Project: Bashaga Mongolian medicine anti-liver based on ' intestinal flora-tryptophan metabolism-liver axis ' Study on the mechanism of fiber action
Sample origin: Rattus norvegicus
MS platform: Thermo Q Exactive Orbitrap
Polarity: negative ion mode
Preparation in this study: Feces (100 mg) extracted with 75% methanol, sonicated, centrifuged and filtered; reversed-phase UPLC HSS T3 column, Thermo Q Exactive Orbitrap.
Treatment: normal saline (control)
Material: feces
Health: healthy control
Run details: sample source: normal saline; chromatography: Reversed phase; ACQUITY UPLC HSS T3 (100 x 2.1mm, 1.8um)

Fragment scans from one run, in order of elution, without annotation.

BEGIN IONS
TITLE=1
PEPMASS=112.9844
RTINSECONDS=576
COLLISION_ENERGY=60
97.9300 100
92.3448 15
92.3387 5
89.5830 3
61.0107 2
56.6613 2
END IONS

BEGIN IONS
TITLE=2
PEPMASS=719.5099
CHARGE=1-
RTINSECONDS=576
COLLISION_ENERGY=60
460.1034 100
406.9453 90
263.2865 90
263.1666 86
141.9739 91
119.1279 80
61.9874 74
END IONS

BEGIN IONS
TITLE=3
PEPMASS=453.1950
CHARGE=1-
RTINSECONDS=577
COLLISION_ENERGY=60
307.2220 3
299.2801 3
138.9904 3
116.9272 47
115.9195 69
109.8985 3
100.9323 20
100.9254 4
99.9244 100
78.9577 24
71.0124 4
50.9519 2
END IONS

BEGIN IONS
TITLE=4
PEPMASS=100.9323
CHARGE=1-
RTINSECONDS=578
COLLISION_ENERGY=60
100.9597 2
100.9323 6
100.9246 8
99.9245 100
END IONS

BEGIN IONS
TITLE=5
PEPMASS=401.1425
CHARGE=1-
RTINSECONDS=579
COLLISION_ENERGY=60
116.9272 45
115.9195 14
100.9321 3
100.9247 4
99.9244 100
69.0714 2
END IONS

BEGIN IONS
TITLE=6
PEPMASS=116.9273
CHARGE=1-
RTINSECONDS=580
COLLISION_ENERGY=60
116.9271 10
101.9228 2
100.9245 14
99.9244 100
END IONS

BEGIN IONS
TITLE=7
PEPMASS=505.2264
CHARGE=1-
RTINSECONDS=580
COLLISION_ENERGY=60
415.2479 88
385.6939 94
367.8356 100
126.0538 77
99.9244 94
END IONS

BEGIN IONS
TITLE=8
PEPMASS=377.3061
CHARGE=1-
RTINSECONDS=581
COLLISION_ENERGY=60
260.3520 21
152.3037 18
148.3279 22
99.0830 17
97.8717 18
92.3446 100
65.7491 18
END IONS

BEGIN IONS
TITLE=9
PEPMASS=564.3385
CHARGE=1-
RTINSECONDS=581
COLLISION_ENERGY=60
495.0324 4
129.0486 4
116.8806 4
78.9574 4
61.9870 100
END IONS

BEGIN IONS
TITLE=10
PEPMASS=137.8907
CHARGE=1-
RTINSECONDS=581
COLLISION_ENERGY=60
101.9228 11
100.9247 44
99.9243 100
93.0333 42
END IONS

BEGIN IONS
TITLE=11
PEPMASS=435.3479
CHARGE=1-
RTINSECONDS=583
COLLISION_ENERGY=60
293.2835 54
167.4944 51
141.2569 60
139.2210 66
122.6474 65
99.9245 100
94.4649 47
91.4523 55
89.4638 53
77.7365 53
67.2941 49
61.9869 75
50.8643 53
END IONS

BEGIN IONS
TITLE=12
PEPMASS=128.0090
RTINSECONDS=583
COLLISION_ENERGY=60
102.0981 94
90.7981 83
89.5045 84
88.5854 85
84.8508 100
60.4295 81
57.2598 75
END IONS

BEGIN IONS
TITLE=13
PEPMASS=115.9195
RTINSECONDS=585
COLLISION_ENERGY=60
115.9194 15
100.9245 5
99.9244 100
END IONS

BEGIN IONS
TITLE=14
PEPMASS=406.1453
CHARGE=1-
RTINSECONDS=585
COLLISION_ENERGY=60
404.4619 11
209.4276 10
200.6826 12
154.3893 9
108.1697 9
99.9244 100
94.7973 12
92.5283 12
80.4940 9
76.2417 10
69.2005 9
57.6702 9
56.4837 8
END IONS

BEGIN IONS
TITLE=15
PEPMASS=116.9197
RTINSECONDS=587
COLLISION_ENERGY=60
101.9228 2
100.9245 13
99.9244 100
END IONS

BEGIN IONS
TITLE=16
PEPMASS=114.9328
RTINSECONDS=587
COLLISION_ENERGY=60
114.9328 2
99.9244 100
97.9300 7
END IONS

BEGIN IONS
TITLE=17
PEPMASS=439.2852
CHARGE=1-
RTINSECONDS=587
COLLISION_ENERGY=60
384.9021 48
224.9835 42
161.0945 50
155.8107 53
149.0595 93
78.9575 100
67.8901 36
END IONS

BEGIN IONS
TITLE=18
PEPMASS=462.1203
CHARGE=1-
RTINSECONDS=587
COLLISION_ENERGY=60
390.0983 10
352.7275 10
345.0446 11
231.2161 10
185.1784 10
171.8468 9
171.0618 11
159.0877 9
116.9273 95
115.9195 16
99.9246 100
96.9588 10
55.0343 8
51.0694 9
END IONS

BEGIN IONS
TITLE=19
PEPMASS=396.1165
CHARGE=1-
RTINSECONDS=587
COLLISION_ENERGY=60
137.4741 13
126.6772 14
126.6057 13
118.8985 57
106.2424 12
104.4950 13
99.9243 100
96.5190 15
92.3425 63
85.1903 13
79.8506 13
72.3225 11
69.3197 12
68.9296 12
51.7916 12
END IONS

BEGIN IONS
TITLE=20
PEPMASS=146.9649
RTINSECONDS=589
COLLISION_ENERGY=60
87.9240 4
61.9869 100
58.9575 2
END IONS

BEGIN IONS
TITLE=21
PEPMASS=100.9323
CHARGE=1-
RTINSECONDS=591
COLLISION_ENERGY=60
100.9595 2
100.9322 7
100.9246 9
99.9244 100
END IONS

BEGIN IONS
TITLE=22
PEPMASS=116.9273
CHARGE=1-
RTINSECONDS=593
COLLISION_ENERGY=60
116.9272 11
101.9229 2
100.9246 14
99.9245 100
END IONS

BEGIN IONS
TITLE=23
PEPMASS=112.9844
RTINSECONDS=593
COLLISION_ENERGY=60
103.3895 2
97.9300 100
92.3446 13
83.8683 2
76.4274 2
END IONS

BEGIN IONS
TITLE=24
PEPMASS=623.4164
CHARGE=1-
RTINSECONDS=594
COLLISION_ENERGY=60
453.2913 47
174.7876 40
163.0755 100
149.0594 68
72.9926 38
70.0083 43
END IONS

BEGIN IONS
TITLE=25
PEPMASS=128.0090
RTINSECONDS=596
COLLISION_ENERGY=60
128.0090 51
110.3895 59
92.3430 100
80.4845 47
71.1654 46
64.6356 53
59.0810 47
55.9426 53
END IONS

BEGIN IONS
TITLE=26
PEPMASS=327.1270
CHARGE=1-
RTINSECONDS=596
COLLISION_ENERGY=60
233.0809 5
205.8185 5
177.0915 5
132.0796 5
116.9273 100
115.9194 21
99.9245 97
END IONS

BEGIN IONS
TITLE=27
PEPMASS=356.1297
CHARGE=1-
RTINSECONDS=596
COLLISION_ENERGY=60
161.8185 8
99.9243 100
97.0435 7
61.9869 18
END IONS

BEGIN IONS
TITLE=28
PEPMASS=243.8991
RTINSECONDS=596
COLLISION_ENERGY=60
242.0441 3
187.6228 3
119.9231 3
92.3452 3
74.6775 2
69.3976 2
66.6100 2
62.2250 3
61.9869 100
52.1270 2
END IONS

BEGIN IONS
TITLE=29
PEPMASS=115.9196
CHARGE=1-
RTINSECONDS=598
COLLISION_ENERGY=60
115.9194 8
100.9246 5
99.9244 100
97.9300 1
END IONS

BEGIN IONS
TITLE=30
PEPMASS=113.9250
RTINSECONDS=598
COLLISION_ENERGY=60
113.9249 18
97.9299 100
END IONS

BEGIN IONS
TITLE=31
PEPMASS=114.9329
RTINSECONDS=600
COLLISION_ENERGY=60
114.9329 1
99.9244 100
97.9299 7
END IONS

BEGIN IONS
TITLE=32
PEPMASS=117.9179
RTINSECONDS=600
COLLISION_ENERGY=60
117.9183 1
101.9287 4
101.9227 15
100.9246 45
99.9244 100
END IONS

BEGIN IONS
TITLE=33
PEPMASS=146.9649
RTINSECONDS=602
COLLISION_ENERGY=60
87.9237 3
61.9869 100
58.9575 2
END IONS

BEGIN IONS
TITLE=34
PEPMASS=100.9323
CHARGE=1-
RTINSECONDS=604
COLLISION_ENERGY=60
100.9595 1
100.9322 7
100.9246 9
99.9244 100
END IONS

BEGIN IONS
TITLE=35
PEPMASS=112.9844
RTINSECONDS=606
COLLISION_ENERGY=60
97.9299 100
92.3423 12
79.3224 2
73.9759 2
54.4208 1
51.7854 1
END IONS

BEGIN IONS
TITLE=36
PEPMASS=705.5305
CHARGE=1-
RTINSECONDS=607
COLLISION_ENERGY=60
413.7028 100
190.0297 88
88.9201 84
77.0486 88
50.9991 73
END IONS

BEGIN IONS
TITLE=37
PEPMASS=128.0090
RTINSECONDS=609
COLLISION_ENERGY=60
128.0088 61
105.9710 59
92.3445 100
85.8428 53
85.8128 56
67.8697 58
65.7328 61
60.5142 53
54.4011 55
END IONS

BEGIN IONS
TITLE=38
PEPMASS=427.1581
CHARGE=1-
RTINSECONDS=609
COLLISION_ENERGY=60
251.1800 3
236.9601 4
141.9445 3
116.9272 40
116.9040 3
115.9192 37
100.9321 13
99.9243 100
61.9869 5
END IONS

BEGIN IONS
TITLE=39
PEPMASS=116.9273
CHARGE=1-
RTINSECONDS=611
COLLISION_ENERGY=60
116.9270 12
101.9228 1
100.9245 15
99.9244 100
END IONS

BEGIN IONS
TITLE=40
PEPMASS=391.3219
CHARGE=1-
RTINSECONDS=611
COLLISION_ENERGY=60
391.3220 90
152.1131 40
145.1503 44
141.9232 41
81.0331 100
END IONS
